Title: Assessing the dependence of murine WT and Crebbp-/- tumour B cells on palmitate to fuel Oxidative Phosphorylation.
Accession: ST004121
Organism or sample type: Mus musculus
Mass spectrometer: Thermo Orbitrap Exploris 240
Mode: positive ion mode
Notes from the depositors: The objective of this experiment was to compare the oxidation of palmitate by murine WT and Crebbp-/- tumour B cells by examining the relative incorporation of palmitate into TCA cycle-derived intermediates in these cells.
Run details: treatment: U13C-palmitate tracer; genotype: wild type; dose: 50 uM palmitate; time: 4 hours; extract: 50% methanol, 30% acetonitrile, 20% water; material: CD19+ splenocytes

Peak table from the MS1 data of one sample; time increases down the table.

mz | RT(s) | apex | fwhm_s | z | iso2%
421.174 | 467 | 4.9e4 | 28 | - | -
212.090 | 468 | 3.9e5 | 8 | - | -
147.070 | 468 | 1.7e5 | 8 | - | -
331.093 | 468 | 1.6e5 | 8 | - | -
147.051 | 468 | 8.6e4 | 12 | - | -
109.076 | 468 | 7.2e4 | 139 | - | -
175.133 | 468 | 6.8e4 | 13 | - | -
434.039 | 468 | 6.8e4 | 23 | - | -
424.363 | 468 | 5.5e4 | 10 | - | -
502.728 | 468 | 5.5e4 | 12 | - | -
95.061 | 469 | 1.0e6 | 10 | - | -
148.073 | 469 | 5.4e5 | 6 | - | -
380.146 | 469 | 5.0e5 | 9 | 1 | -
191.040 | 469 | 5.0e5 | 10 | - | -
226.050 | 469 | 2.1e5 | 8 | - | -
542.181 | 469 | 1.6e5 | 7 | - | -
225.054 | 469 | 1.4e5 | 13 | - | -
666.132 | 469 | 1.3e5 | 9 | 1 | -
171.076 | 469 | 1.3e5 | 12 | - | -
151.090 | 469 | 1.2e5 | 10 | - | -
152.093 | 469 | 1.0e5 | 12 | - | -
396.111 | 469 | 9.8e4 | 9 | - | -
126.103 | 469 | 8.5e4 | 78 | - | -
499.143 | 469 | 7.9e4 | 7 | - | -
613.216 | 469 | 5.6e4 | 8 | - | -
529.287 | 469 | 5.6e4 | 12 | - | -
564.162 | 469 | 5.0e4 | 7 | - | -
340.619 | 469 | 4.7e4 | 11 | - | -
315.128 | 469 | 5.0e5 | 7 | 1 | -
293.146 | 469 | 3.3e5 | 7 | - | -
185.032 | 469 | 2.9e5 | 10 | - | -
152.032 | 469 | 2.0e5 | 10 | - | -
477.162 | 469 | 1.6e5 | 6 | - | -
367.165 | 469 | 1.5e5 | 33 | - | -
337.110 | 469 | 1.2e5 | 8 | - | -
856.042 | 469 | 9.9e4 | 26 | - | -
399.120 | 469 | 9.7e4 | 7 | - | -
416.028 | 469 | 8.0e4 | 22 | - | -
353.075 | 469 | 7.2e4 | 7 | - | -
521.126 | 469 | 6.8e4 | 7 | - | -
229.118 | 469 | 5.3e4 | 25 | - | -
136.087 | 469 | 5.0e4 | 20 | - | -
101.071 | 470 | 8.4e5 | 10 | 1 | -
150.087 | 470 | 2.1e5 | 7 | - | -
151.048 | 470 | 2.1e5 | 10 | - | -
591.234 | 470 | 1.2e5 | 8 | - | -
131.047 | 470 | 7.1e4 | 12 | - | -
226.993 | 470 | 6.9e4 | 29 | - | -
123.040 | 470 | 5.4e4 | 36 | - | -
210.072 | 470 | 5.3e4 | 10 | - | -
168.113 | 470 | 5.0e4 | 21 | - | -
148.074 | 471 | 5.7e5 | 5 | - | -
213.101 | 471 | 1.6e5 | 16 | - | -
463.146 | 471 | 1.0e5 | 7 | - | -
657.257 | 471 | 1.0e5 | 12 | - | -
323.094 | 471 | 8.1e4 | 6 | - | -
405.173 | 471 | 5.5e4 | 24 | - | -
212.110 | 471 | 5.1e4 | 13 | - | -
181.122 | 471 | 4.7e4 | 81 | - | -
146.092 | 472 | 1.4e5 | 6 | - | -
317.077 | 472 | 1.4e5 | 6 | - | -
528.165 | 472 | 9.2e4 | 6 | - | -
340.154 | 472 | 8.2e4 | 10 | - | -
485.128 | 472 | 6.6e4 | 4 | - | -
209.154 | 472 | 5.6e4 | 12 | - | -
178.059 | 472 | 5.1e4 | 18 | - | -
172.097 | 472 | 5.0e4 | 75 | - | -
147.084 | 473 | 1.4e5 | 10 | - | -
301.112 | 473 | 1.1e5 | 6 | - | -
147.068 | 473 | 1.1e5 | 9 | - | -
516.122 | 473 | 6.1e4 | 6 | - | -
612.182 | 474 | 7.4e4 | 87 | - | -
514.150 | 474 | 6.1e4 | 5 | - | -
449.131 | 474 | 4.7e4 | 7 | - | -
155.043 | 475 | 5.9e5 | 7 | - | -
177.025 | 475 | 3.5e5 | 9 | - | -
87.055 | 475 | 3.1e5 | 7 | - | -
88.076 | 475 | 2.0e5 | 58 | - | -
581.140 | 475 | 1.2e5 | 10 | - | -
116.034 | 475 | 9.4e4 | 7 | - | -
303.061 | 475 | 7.3e4 | 6 | - | -
211.000 | 475 | 5.6e4 | 6 | - | -
90.055 | 476 | 4.4e5 | 4 | - | -
344.149 | 476 | 3.4e5 | 9 | - | -
637.136 | 476 | 3.0e5 | 8 | 1 | -
388.113 | 476 | 1.8e5 | 9 | - | -
212.035 | 476 | 1.0e5 | 8 | - | -
366.131 | 476 | 7.7e4 | 4 | - | -
856.142 | 476 | 6.8e4 | 9 | - | -
171.017 | 476 | 4.8e4 | 5 | - | -
370.052 | 477 | 2.9e5 | 12 | 1 | -
349.067 | 477 | 6.4e4 | 8 | - | -
148.080 | 478 | 8.9e5 | 5 | - | -
106.077 | 478 | 2.8e5 | 4 | - | -
426.048 | 478 | 1.9e5 | 11 | - | -
212.139 | 478 | 8.1e4 | 7 | - | -
179.064 | 478 | 5.1e4 | 24 | - | -
150.067 | 479 | 7.5e5 | 7 | - | -
212.089 | 479 | 5.6e5 | 22 | - | -
186.124 | 479 | 4.8e5 | 61 | - | -
